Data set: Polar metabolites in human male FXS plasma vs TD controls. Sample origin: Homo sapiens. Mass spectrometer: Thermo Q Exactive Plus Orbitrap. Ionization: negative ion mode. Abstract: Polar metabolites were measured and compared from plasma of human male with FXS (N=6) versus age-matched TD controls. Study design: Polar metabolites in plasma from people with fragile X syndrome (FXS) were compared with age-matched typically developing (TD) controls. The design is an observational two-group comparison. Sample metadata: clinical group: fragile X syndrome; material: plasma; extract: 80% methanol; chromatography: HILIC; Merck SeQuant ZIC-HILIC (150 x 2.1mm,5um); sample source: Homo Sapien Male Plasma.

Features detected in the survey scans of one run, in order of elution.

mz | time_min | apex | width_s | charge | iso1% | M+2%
121.059 | 4.71 | 8.3e4 | 7 | - | - | -
189.089 | 4.71 | 7.8e4 | 6 | - | - | -
206.068 | 4.71 | 7.2e4 | 7 | - | - | -
192.077 | 4.71 | 7.1e4 | 7 | - | - | -
197.057 | 4.71 | 7.1e4 | 13 | - | - | -
112.047 | 4.71 | 7.0e4 | 11 | - | - | -
123.066 | 4.71 | 6.7e4 | 10 | - | - | -
117.045 | 4.73 | 1.0e5 | 17 | - | - | -
158.054 | 4.73 | 9.7e4 | 14 | - | - | -
106.036 | 4.73 | 8.8e4 | 11 | - | - | -
138.055 | 4.73 | 8.2e4 | 19 | - | - | -
146.045 | 4.73 | 8.2e4 | 10 | - | - | -
178.073 | 4.73 | 7.5e4 | 17 | - | - | -
195.067 | 4.73 | 6.4e4 | 9 | - | - | -
104.024 | 4.76 | 1.0e5 | 7 | - | - | -
174.022 | 4.76 | 1.0e5 | 30 | - | - | -
217.073 | 4.76 | 9.1e4 | 17 | - | - | -
163.039 | 4.76 | 8.2e4 | 20 | - | - | -
149.054 | 4.76 | 8.0e4 | 16 | - | - | -
425.121 | 4.76 | 6.9e4 | 13 | 1 | 24 | -
120.032 | 4.76 | 6.6e4 | 6 | - | - | -
343.073 | 4.78 | 2.7e5 | 17 | 1 | 26 | -
196.028 | 4.78 | 1.9e5 | 16 | - | - | -
306.058 | 4.78 | 1.9e5 | 13 | - | - | -
244.066 | 4.78 | 1.4e5 | 14 | 1 | 14 | -
97.003 | 4.78 | 1.2e5 | 13 | - | - | -
137.046 | 4.78 | 1.2e5 | 9 | - | - | -
129.031 | 4.78 | 1.1e5 | 103 | - | - | -
151.039 | 4.78 | 1.0e5 | 77 | - | - | -
84.027 | 4.78 | 8.9e4 | 9 | - | - | -
126.030 | 4.78 | 7.5e4 | 30 | - | - | -
208.072 | 4.78 | 6.5e4 | 11 | - | - | -
110.024 | 4.80 | 2.9e5 | 389 | - | - | -
144.029 | 4.80 | 1.2e5 | 29 | - | - | -
140.034 | 4.80 | 1.0e5 | 143 | - | - | -
123.030 | 4.80 | 8.0e4 | 11 | - | - | -
569.255 | 4.80 | 7.8e4 | 20 | - | - | -
172.991 | 4.80 | 7.4e4 | 13 | - | - | -
95.013 | 4.80 | 6.8e4 | 29 | - | - | -
555.239 | 4.81 | 8.7e4 | 20 | 1 | 27 | -
